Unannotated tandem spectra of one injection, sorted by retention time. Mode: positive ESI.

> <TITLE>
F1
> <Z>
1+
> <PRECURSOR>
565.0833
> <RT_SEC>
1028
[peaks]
116.9681 / 61,
118.9839 / 5,
159.0148 / 3,
195.0359 / 100,
268.9494 / 7,
310.9963 / 6,
329.0069 / 10,
371.0539 / 67,
372.0585 / 4

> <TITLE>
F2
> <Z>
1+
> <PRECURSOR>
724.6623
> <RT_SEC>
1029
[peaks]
59.0612 / 64,
60.0815 / 100,
81.0704 / 3,
95.0859 / 4,
109.1014 / 3,
147.1164 / 4,
369.3511 / 26,
370.3546 / 3

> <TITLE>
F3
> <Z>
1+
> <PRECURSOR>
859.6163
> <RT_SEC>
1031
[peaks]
86.0969 / 7,
95.0860 / 3,
116.9681 / 67,
124.9999 / 4,
184.0732 / 43,
195.0359 / 100

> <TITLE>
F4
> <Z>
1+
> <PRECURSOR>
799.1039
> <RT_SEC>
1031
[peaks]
184.0732 / 14,
217.0177 / 100,
411.0464 / 29

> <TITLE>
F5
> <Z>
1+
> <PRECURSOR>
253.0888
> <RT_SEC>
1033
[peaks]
59.0612 / 100,
108.9268 / 60,
116.9681 / 47,
126.9372 / 9,
132.9629 / 13,
134.9782 / 3,
150.9558 / 3,
168.9838 / 40,
193.0027 / 3,
195.0360 / 46,
211.0309 / 5

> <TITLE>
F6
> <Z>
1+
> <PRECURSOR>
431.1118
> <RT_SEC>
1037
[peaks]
92.0202 / 4,
116.9681 / 97,
134.9783 / 7,
152.9885 / 4,
165.0910 / 4,
195.0360 / 100,
196.0395 / 3,
237.0826 / 64

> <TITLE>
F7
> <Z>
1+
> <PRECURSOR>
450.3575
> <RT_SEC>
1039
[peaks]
57.0707 / 6,
59.0612 / 27,
60.0815 / 100,
71.0863 / 11,
85.1016 / 6,
92.0216 / 8,
149.0232 / 23,
150.0267 / 4,
167.0336 / 4

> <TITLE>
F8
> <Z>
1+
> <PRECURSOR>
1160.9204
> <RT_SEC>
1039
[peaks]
86.0969 / 15,
124.9998 / 10,
184.0731 / 100,
586.4218 / 4,
758.5684 / 6,
1160.9182 / 30

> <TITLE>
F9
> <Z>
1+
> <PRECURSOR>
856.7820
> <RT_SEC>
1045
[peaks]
68.9680 / 5,
116.9681 / 15,
195.0359 / 20,
237.0826 / 14,
620.7061 / 100,
621.7092 / 17

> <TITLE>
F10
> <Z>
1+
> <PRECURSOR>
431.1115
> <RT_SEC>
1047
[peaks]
92.0199 / 4,
116.9681 / 99,
134.9782 / 9,
165.0911 / 4,
195.0359 / 100,
237.0827 / 86

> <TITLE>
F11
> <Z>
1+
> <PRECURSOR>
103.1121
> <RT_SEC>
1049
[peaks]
53.0031 / 28,
58.0660 / 17,
59.0500 / 12,
60.0452 / 20,
60.0532 / 12,
60.0816 / 16,
61.0292 / 100,
67.9900 / 3,
72.0815 / 4,
74.0971 / 40,
92.0227 / 6

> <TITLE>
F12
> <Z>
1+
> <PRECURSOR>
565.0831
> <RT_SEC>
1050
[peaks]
116.9681 / 60,
118.9836 / 4,
159.0147 / 4,
195.0359 / 100,
268.9492 / 7,
310.9965 / 6,
329.0067 / 10,
353.0437 / 3,
371.0538 / 69

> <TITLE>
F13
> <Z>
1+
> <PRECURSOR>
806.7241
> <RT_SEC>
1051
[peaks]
59.0612 / 40,
60.0816 / 100,
92.0206 / 4,
184.0733 / 17,
324.3263 / 3,
577.5219 / 4

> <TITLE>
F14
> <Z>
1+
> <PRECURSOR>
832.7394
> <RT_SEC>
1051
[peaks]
59.0612 / 49,
60.0816 / 100,
116.9683 / 6,
184.0732 / 11,
195.0360 / 9

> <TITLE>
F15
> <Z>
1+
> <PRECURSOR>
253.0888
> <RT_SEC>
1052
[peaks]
59.0612 / 100,
108.9268 / 55,
116.9681 / 50,
126.9371 / 10,
132.9629 / 12,
150.9556 / 4,
168.9838 / 42,
193.0025 / 4,
195.0359 / 42,
211.0309 / 6

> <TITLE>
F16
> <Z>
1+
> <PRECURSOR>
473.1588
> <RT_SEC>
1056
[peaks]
116.9681 / 97,
134.9784 / 9,
152.9892 / 6,
195.0361 / 100,
237.0827 / 77

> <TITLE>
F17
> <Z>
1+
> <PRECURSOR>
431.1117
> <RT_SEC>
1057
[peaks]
116.9681 / 100,
134.9784 / 6,
152.9892 / 3,
165.0904 / 4,
195.0359 / 93,
196.0388 / 3,
237.0825 / 75

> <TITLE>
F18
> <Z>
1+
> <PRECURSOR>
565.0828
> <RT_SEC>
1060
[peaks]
116.9681 / 66,
118.9837 / 4,
159.0147 / 3,
184.8561 / 3,
195.0360 / 100,
268.9497 / 7,
310.9965 / 6,
329.0071 / 9,
371.0540 / 63,
372.0572 / 3

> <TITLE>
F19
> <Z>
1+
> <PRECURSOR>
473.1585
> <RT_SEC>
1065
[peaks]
92.0192 / 4,
116.9681 / 89,
134.9787 / 7,
152.9892 / 5,
195.0359 / 100,
237.0825 / 84,
413.2668 / 4

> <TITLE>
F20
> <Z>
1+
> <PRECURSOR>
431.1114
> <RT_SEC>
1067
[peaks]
116.9681 / 91,
134.9785 / 6,
165.0912 / 4,
195.0359 / 100,
237.0826 / 74

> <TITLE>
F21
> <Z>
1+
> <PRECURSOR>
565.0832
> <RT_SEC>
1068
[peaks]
116.9681 / 57,
118.9838 / 4,
159.0147 / 3,
195.0359 / 100,
268.9492 / 7,
310.9962 / 6,
329.0070 / 11,
371.0539 / 73,
372.0570 / 4

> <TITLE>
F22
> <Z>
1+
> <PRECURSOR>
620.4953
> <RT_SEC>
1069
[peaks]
57.0699 / 4,
71.0854 / 4,
92.0206 / 3,
116.9681 / 60,
195.0359 / 100,
426.4663 / 8

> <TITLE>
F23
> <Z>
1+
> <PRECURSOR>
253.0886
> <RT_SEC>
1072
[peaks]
59.0611 / 100,
108.9268 / 40,
116.9681 / 49,
126.9369 / 7,
132.9629 / 10,
150.9556 / 3,
168.9837 / 31,
195.0359 / 45,
211.0308 / 5

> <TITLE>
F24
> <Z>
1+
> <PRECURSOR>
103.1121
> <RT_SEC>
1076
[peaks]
53.0031 / 27,
58.0659 / 13,
59.0499 / 12,
60.0452 / 21,
60.0532 / 13,
60.0817 / 16,
61.0292 / 100,
72.0815 / 4,
74.0970 / 24,
86.0606 / 4,
92.0223 / 20

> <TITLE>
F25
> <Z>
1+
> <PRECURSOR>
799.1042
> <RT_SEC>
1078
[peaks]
81.0705 / 3,
95.0860 / 4,
184.0732 / 5,
217.0177 / 100,
367.3353 / 6,
399.3622 / 11,
403.3115 / 4,
411.0464 / 26

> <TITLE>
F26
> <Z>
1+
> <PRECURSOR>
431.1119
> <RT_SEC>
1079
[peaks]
116.9682 / 96,
134.9788 / 5,
165.0909 / 5,
195.0361 / 100,
237.0827 / 74

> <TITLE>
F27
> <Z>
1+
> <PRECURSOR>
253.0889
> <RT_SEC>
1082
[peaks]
59.0612 / 100,
108.9268 / 42,
116.9682 / 45,
126.9370 / 6,
132.9629 / 9,
168.9839 / 28,
195.0361 / 46,
211.0312 / 4

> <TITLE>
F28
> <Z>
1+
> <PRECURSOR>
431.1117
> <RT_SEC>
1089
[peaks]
116.9682 / 91,
134.9784 / 8,
152.9893 / 3,
165.0908 / 3,
195.0360 / 100,
237.0827 / 77

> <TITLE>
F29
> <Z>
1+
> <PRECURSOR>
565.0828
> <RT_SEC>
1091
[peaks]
116.9681 / 66,
118.9836 / 4,
184.8561 / 4,
195.0359 / 100,
268.9494 / 6,
310.9963 / 5,
329.0068 / 10,
371.0539 / 68,
372.0565 / 3

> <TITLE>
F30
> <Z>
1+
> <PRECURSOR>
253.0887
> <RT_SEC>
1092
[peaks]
59.0612 / 100,
92.0198 / 3,
108.9268 / 28,
116.9681 / 43,
126.9370 / 5,
132.9628 / 7,
168.9839 / 19,
195.0360 / 42

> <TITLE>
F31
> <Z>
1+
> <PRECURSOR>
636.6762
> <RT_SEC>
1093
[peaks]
57.0706 / 11,
59.0612 / 100,
69.0705 / 3,
71.0862 / 11,
85.1020 / 3,
314.3054 / 3

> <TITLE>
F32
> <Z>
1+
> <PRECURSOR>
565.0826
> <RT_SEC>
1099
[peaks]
116.9681 / 60,
118.9838 / 4,
159.0148 / 3,
184.8558 / 3,
195.0360 / 100,
268.9494 / 7,
310.9965 / 6,
329.0069 / 9,
371.0540 / 64,
372.0569 / 3

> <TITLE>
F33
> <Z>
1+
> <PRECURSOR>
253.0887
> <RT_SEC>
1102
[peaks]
59.0612 / 100,
108.9268 / 40,
116.9681 / 48,
126.9371 / 7,
132.9628 / 10,
150.9559 / 3,
168.9838 / 29,
195.0359 / 46,
211.0307 / 5

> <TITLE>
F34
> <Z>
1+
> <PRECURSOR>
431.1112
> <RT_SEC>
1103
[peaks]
116.9681 / 91,
134.9784 / 7,
195.0360 / 100,
237.0827 / 73

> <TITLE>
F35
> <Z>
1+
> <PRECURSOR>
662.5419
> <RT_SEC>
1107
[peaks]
57.0707 / 6,
71.0861 / 3,
116.9682 / 57,
195.0361 / 100,
296.3305 / 7,
324.3608 / 7,
327.0782 / 9,
369.3518 / 5,
383.1411 / 8,
439.2041 / 9,
468.5137 / 11,
495.2654 / 20,
551.3276 / 7,
607.3906 / 6

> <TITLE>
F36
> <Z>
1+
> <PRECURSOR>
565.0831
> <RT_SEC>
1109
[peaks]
116.9682 / 58,
118.9838 / 4,
159.0147 / 3,
184.8559 / 3,
195.0360 / 100,
268.9492 / 7,
310.9962 / 6,
329.0071 / 9,
371.0540 / 59

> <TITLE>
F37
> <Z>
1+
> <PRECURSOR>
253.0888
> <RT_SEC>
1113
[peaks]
59.0612 / 100,
108.9269 / 13,
116.9681 / 43,
126.9369 / 3,
132.9629 / 3,
168.9838 / 12,
195.0360 / 46

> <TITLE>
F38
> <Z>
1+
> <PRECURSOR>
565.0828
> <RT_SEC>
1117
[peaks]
116.9682 / 62,
118.9839 / 4,
159.0147 / 3,
184.8558 / 4,
195.0360 / 100,
268.9490 / 7,
310.9967 / 5,
329.0071 / 10,
371.0540 / 67,
372.0585 / 4

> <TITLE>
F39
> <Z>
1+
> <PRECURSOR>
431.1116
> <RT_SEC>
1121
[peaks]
116.9681 / 97,
134.9784 / 6,
152.9887 / 3,
195.0359 / 100,
196.0392 / 3,
237.0826 / 73

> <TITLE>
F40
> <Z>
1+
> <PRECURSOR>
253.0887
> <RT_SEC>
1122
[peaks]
59.0612 / 100,
108.9268 / 59,
116.9681 / 47,
126.9371 / 10,
132.9629 / 13,
150.9556 / 3,
150.9735 / 4,
168.9838 / 45,
195.0360 / 47,
211.0306 / 6

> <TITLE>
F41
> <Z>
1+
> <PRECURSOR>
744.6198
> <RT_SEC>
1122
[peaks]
57.0705 / 4,
92.0198 / 17,
116.9682 / 57,
184.0737 / 15,
195.0360 / 88,
282.3149 / 5,
550.5918 / 100,
551.5946 / 11

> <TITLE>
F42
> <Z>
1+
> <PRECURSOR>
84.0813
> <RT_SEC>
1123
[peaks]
53.0029 / 10,
54.0645 / 4,
55.0550 / 100,
55.9790 / 5,
84.0813 / 11

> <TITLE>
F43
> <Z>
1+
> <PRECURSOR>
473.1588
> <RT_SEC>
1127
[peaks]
116.9681 / 95,
134.9786 / 8,
152.9892 / 5,
195.0359 / 100,
237.0826 / 94

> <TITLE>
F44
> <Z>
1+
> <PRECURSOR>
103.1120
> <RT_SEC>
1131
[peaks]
53.0030 / 31,
54.0108 / 3,
58.0658 / 7,
59.0500 / 15,
60.0451 / 20,
60.0532 / 11,
60.0815 / 12,
61.0292 / 100,
67.9899 / 4,
74.0971 / 4

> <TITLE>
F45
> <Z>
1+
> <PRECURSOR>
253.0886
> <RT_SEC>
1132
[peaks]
59.0611 / 100,
108.9268 / 15,
116.9681 / 46,
132.9630 / 3,
168.9837 / 11,
195.0359 / 48

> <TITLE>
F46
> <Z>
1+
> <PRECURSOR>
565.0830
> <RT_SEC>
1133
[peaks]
116.9681 / 60,
118.9837 / 4,
159.0147 / 4,
184.8558 / 3,
195.0359 / 100,
268.9493 / 8,
310.9963 / 6,
329.0067 / 10,
371.0539 / 68,
372.0572 / 4

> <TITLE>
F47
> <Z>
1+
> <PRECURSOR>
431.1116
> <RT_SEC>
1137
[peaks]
116.9681 / 91,
134.9785 / 7,
152.9889 / 3,
195.0360 / 100,
237.0826 / 71

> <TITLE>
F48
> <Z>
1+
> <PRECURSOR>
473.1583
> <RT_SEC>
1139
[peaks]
59.0611 / 6,
116.9681 / 97,
134.9787 / 7,
152.9889 / 4,
195.0359 / 100,
237.0826 / 92,
238.0861 / 5

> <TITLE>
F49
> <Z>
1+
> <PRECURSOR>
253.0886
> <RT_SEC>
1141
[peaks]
59.0611 / 100,
108.9267 / 31,
116.9681 / 47,
126.9369 / 5,
132.9626 / 7,
150.9554 / 3,
168.9837 / 23,
195.0359 / 43,
211.0308 / 3

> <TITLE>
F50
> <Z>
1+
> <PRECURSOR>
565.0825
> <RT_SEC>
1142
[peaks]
116.9681 / 55,
118.9837 / 3,
184.8558 / 4,
195.0359 / 100,
268.9494 / 7,
310.9964 / 7,
329.0068 / 10,
371.0537 / 69,
372.0576 / 3

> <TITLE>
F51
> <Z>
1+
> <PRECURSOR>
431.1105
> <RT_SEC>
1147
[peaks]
92.0211 / 3,
116.9681 / 90,
134.9783 / 4,
152.9886 / 3,
194.0515 / 4,
195.0359 / 100,
237.0826 / 73

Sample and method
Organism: Homo sapiens
Acquired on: Q-Exactive MS
Study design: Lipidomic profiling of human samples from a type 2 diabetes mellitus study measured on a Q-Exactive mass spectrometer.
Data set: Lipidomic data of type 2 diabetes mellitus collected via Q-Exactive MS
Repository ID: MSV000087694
